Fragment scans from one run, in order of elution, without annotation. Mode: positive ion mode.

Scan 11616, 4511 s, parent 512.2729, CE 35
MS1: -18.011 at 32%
# large (>30%)
495.210 / 494.501 / 493.844 / 476.185 / 453.483 / 438.324 / 424.325 / 382.194 / 235.952 / 193.102

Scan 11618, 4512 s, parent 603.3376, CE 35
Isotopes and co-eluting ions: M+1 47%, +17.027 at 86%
# large (>30%)
585.291 / 567.534 / 566.921 / 415.374
# medium (5-30%)
584.684 / 448.008 / 411.381 / 397.286 / 227.222
# small (<5%)
339.249

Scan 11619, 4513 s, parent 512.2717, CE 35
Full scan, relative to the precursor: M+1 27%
# large (>30%)
494.266 / 475.981 / 466.158 / 452.492 / 424.239 / 408.220 / 402.742 / 399.898 / 207.030 / 166.929

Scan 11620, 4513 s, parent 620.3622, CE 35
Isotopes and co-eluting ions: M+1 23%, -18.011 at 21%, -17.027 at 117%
# large (>30%)
603.063 / 585.190
# medium (5-30%)
602.253 / 567.140 / 452.322 / 415.265
# small (<5%)
574.612 / 545.386 / 541.704 / 397.218

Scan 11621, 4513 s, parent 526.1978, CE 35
# large (>30%)
507.926 / 490.367 / 468.215 / 452.370 / 425.522 / 393.421 / 354.256 / 351.093 / 279.100 / 179.067

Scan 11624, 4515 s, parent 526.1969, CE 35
# large (>30%)
508.253
# medium (5-30%)
509.213 / 493.565 / 466.343 / 465.360 / 452.213 / 364.385 / 296.301 / 295.323 / 277.195

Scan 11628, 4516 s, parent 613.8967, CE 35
# large (>30%)
595.302 / 539.180 / 525.355 / 441.144 / 393.209 / 380.230 / 379.218 / 301.098 / 283.115 / 265.106

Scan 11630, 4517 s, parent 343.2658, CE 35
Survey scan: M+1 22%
# large (>30%)
325.227
# small (<5%)
307.220

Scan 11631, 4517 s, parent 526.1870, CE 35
# large (>30%)
508.947 / 507.678 / 466.289 / 406.483 / 311.205
# medium (5-30%)
517.178 / 440.195 / 422.254 / 408.412 / 337.334

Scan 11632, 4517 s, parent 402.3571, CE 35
# large (>30%)
283.276
# small (<5%)
384.186

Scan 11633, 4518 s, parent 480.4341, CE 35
# large (>30%)
463.118 / 462.190 / 349.668
# medium (5-30%)
473.894 / 454.931 / 434.261 / 409.319 / 405.186 / 318.149 / 136.948

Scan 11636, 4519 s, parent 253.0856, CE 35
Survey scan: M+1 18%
# large (>30%)
253.088 / 150.953
# medium (5-30%)
238.061 / 235.049 / 225.098 / 197.077 / 128.901
# small (<5%)
179.148 / 169.053 / 167.124

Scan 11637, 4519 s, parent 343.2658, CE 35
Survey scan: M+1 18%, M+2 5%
# large (>30%)
325.272
# small (<5%)
307.313

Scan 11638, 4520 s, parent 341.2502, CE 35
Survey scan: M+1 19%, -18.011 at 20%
# large (>30%)
323.208
# small (<5%)
305.352 / 161.029 / 134.990 / 120.954 / 109.015

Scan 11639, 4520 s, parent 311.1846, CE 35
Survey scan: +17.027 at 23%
# large (>30%)
293.101 / 255.040
# medium (5-30%)
237.079
# small (<5%)
275.217 / 265.116 / 253.097

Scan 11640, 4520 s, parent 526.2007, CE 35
# large (>30%)
509.303 / 508.532 / 507.857 / 498.169 / 495.224 / 481.338 / 466.397 / 452.316 / 438.390 / 403.164

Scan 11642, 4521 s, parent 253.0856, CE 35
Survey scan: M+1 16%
# large (>30%)
150.965
# medium (5-30%)
238.168 / 235.177 / 225.007 / 197.046 / 151.978 / 128.980
# small (<5%)
217.157 / 185.056 / 167.067

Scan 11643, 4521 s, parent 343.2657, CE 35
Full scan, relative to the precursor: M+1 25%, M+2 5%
# large (>30%)
325.242
# small (<5%)
307.309

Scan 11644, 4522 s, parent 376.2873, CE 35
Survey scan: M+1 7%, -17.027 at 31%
# large (>30%)
359.138 / 358.166 / 340.997 / 243.248
# medium (5-30%)
367.235 / 348.663 / 334.883 / 332.650 / 275.827 / 255.217

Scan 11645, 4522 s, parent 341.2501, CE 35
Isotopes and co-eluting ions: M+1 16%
# large (>30%)
323.238
# small (<5%)
305.339 / 149.111 / 134.990 / 120.977 / 108.926

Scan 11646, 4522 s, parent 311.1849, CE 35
# large (>30%)
293.052 / 255.042
# medium (5-30%)
237.077
# small (<5%)
275.320

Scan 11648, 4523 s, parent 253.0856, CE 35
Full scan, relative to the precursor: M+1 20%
# large (>30%)
253.085 / 150.916
# medium (5-30%)
238.140 / 235.166 / 225.110 / 217.230 / 197.227 / 184.990 / 128.977
# small (<5%)
151.866

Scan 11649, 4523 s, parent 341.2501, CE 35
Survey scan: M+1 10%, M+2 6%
# large (>30%)
323.311
# small (<5%)
322.684 / 305.296 / 299.190 / 247.298 / 135.077 / 121.005 / 109.037

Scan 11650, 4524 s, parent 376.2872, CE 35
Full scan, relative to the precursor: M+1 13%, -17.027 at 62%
# large (>30%)
359.094 / 358.252 / 233.182
# medium (5-30%)
340.900 / 327.164 / 319.360 / 302.181 / 290.998 / 273.083 / 149.176

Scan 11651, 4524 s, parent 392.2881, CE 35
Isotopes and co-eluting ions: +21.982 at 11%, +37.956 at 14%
# large (>30%)
150.085 / 148.902
# medium (5-30%)
383.291 / 375.152 / 374.038 / 343.322 / 280.005 / 278.973 / 166.894 / 164.989

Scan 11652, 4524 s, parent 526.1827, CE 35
# large (>30%)
509.246 / 508.518 / 507.426 / 497.197 / 467.373 / 449.663 / 425.473 / 392.817 / 354.152 / 352.118

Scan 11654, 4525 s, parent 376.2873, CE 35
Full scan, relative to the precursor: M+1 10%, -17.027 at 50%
# large (>30%)
359.198 / 341.019
# medium (5-30%)
372.734 / 358.391 / 344.733 / 334.859 / 330.743 / 314.105 / 309.231 / 193.064

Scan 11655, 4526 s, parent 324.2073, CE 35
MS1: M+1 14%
# large (>30%)
268.229
# small (<5%)
212.064

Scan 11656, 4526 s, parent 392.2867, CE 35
# large (>30%)
374.318 / 149.985 / 149.044
# medium (5-30%)
375.112 / 361.123 / 356.407 / 343.272 / 280.107 / 260.873 / 166.880

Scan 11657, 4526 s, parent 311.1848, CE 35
# large (>30%)
293.060 / 255.032
# medium (5-30%)
237.055
# small (<5%)
275.126 / 253.096

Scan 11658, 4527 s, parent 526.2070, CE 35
# large (>30%)
508.236 / 506.066 / 490.953 / 454.114 / 410.452 / 404.902 / 235.036
# medium (5-30%)
465.472 / 382.192 / 265.066

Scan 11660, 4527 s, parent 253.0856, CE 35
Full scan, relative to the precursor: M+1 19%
# large (>30%)
253.087 / 150.976
# medium (5-30%)
239.093 / 236.162 / 151.942
# small (<5%)
238.279 / 226.178 / 198.100 / 130.036 / 128.923

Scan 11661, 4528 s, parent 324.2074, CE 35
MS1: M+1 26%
# large (>30%)
268.174
# small (<5%)
212.094

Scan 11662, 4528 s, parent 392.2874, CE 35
# large (>30%)
374.961 / 374.069 / 149.973 / 149.030
# medium (5-30%)
367.695 / 320.241 / 309.128 / 280.053 / 279.214 / 166.908

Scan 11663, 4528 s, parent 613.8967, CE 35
# large (>30%)
596.232 / 595.163 / 578.516 / 567.325 / 539.104 / 469.169 / 424.290 / 369.337 / 354.310 / 237.192

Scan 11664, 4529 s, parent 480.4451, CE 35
# large (>30%)
463.150 / 462.273 / 392.156
# medium (5-30%)
434.211 / 424.515 / 423.361 / 421.519 / 407.207 / 268.233 / 193.087

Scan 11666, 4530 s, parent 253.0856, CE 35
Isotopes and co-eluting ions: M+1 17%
# large (>30%)
151.931 / 150.933
# medium (5-30%)
239.213 / 237.229 / 236.209 / 226.133 / 198.177 / 168.069 / 130.043 / 128.961

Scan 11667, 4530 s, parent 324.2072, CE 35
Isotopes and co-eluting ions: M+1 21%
# large (>30%)
268.119
# small (<5%)
212.075

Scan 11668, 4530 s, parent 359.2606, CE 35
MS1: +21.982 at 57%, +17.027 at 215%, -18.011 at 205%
# large (>30%)
341.216
# medium (5-30%)
323.164 / 313.287 / 299.100 / 251.131
# small (<5%)
315.962 / 279.824 / 247.050 / 211.057 / 179.197

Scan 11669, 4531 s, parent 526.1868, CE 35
# large (>30%)
508.379 / 507.553 / 491.389 / 467.343 / 321.140
# medium (5-30%)
509.200 / 489.751 / 437.201 / 435.511 / 340.061

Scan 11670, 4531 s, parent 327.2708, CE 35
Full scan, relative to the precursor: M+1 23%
# large (>30%)
311.174
# medium (5-30%)
297.219 / 287.796 / 283.132 / 267.143 / 255.043 / 253.011 / 250.841 / 196.965 / 183.017

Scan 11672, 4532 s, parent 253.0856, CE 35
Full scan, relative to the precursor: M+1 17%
# large (>30%)
152.015 / 150.936
# medium (5-30%)
239.097 / 238.206 / 237.081 / 236.020 / 226.090 / 152.976 / 130.060 / 129.124

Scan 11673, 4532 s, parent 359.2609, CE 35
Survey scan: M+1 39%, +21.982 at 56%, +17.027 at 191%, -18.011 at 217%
# large (>30%)
341.233
# medium (5-30%)
323.224 / 313.214
# small (<5%)
350.432 / 339.797 / 327.219 / 238.145 / 205.253 / 133.144 / 120.959

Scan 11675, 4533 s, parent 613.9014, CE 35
# large (>30%)
597.208 / 593.469 / 554.508 / 525.256 / 499.446 / 427.289 / 423.409 / 409.471 / 380.264 / 327.297

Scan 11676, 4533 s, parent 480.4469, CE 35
# large (>30%)
463.333 / 462.235 / 444.687
# medium (5-30%)
434.387 / 421.913 / 420.420 / 406.432 / 391.296 / 215.006 / 167.159

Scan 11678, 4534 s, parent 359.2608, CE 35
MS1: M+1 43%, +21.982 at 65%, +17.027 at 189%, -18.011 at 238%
# large (>30%)
341.221
# medium (5-30%)
323.279 / 315.321 / 313.112
# small (<5%)
342.238 / 330.076 / 313.946 / 295.316 / 227.136 / 185.086

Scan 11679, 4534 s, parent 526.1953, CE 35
# large (>30%)
509.073 / 508.324 / 507.387 / 467.212 / 465.313 / 367.222 / 324.229 / 296.250 / 222.246
# medium (5-30%)
251.295

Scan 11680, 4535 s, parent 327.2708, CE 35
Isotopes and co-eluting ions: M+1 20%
# large (>30%)
311.206
# medium (5-30%)
312.156 / 297.136 / 255.066 / 252.932 / 251.128 / 214.947 / 137.001
# small (<5%)
287.978 / 267.097

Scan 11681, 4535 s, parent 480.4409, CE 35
# large (>30%)
463.393 / 462.294 / 422.249 / 392.454 / 309.362 / 307.685 / 266.900
# medium (5-30%)
313.060 / 266.179 / 243.278

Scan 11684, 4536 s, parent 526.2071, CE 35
# large (>30%)
511.272 / 509.381 / 508.431 / 507.553 / 490.519 / 353.020 / 217.008
# medium (5-30%)
491.319 / 321.151 / 279.337

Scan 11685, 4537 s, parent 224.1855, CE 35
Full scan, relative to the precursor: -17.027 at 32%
# large (>30%)
207.038 / 182.838
# medium (5-30%)
208.054
# small (<5%)
206.010 / 179.874 / 178.062

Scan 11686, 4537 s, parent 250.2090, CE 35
# large (>30%)
232.180 / 174.095
# medium (5-30%)
222.241 / 209.129 / 193.792 / 179.883 / 153.053 / 136.109 / 116.044 / 95.958

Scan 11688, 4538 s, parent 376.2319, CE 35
# large (>30%)
356.440 / 348.433 / 341.146 / 327.078 / 316.061 / 315.373 / 166.957 / 164.988
# medium (5-30%)
224.157 / 175.151

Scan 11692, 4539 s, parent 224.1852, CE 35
# large (>30%)
207.062 / 182.961
# medium (5-30%)
208.066 / 206.258
# small (<5%)
200.867 / 178.013

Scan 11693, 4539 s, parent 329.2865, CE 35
# large (>30%)
311.324 / 252.999
# medium (5-30%)
312.288 / 310.723 / 283.023 / 255.128 / 251.036 / 196.927 / 175.094 / 137.019

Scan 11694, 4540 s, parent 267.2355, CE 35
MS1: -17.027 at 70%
# large (>30%)
249.164
# medium (5-30%)
251.011 / 231.173 / 221.149 / 209.013 / 207.171 / 179.014 / 169.012 / 122.992 / 96.893

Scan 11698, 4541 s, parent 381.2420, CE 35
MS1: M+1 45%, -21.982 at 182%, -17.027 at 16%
# large (>30%)
363.339
# medium (5-30%)
364.441 / 362.659 / 335.285 / 323.188 / 321.181 / 293.250
# small (<5%)
346.117 / 253.228 / 209.143

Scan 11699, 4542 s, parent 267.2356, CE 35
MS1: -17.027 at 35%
# large (>30%)
249.079 / 169.092
# medium (5-30%)
251.094 / 250.114 / 239.220 / 209.112 / 137.025 / 123.115 / 121.059 / 109.062

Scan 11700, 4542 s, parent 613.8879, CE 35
# large (>30%)
595.341 / 579.786 / 555.601 / 553.603 / 524.659 / 509.227 / 508.362 / 381.124 / 323.222 / 321.323

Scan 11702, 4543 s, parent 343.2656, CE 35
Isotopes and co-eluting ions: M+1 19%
# large (>30%)
325.233
# small (<5%)
307.229

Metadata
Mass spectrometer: LTQ-FT (Thermo Fisher Scientific)
Sample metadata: blank or medium control
Study: LC-MS analysis of parsley
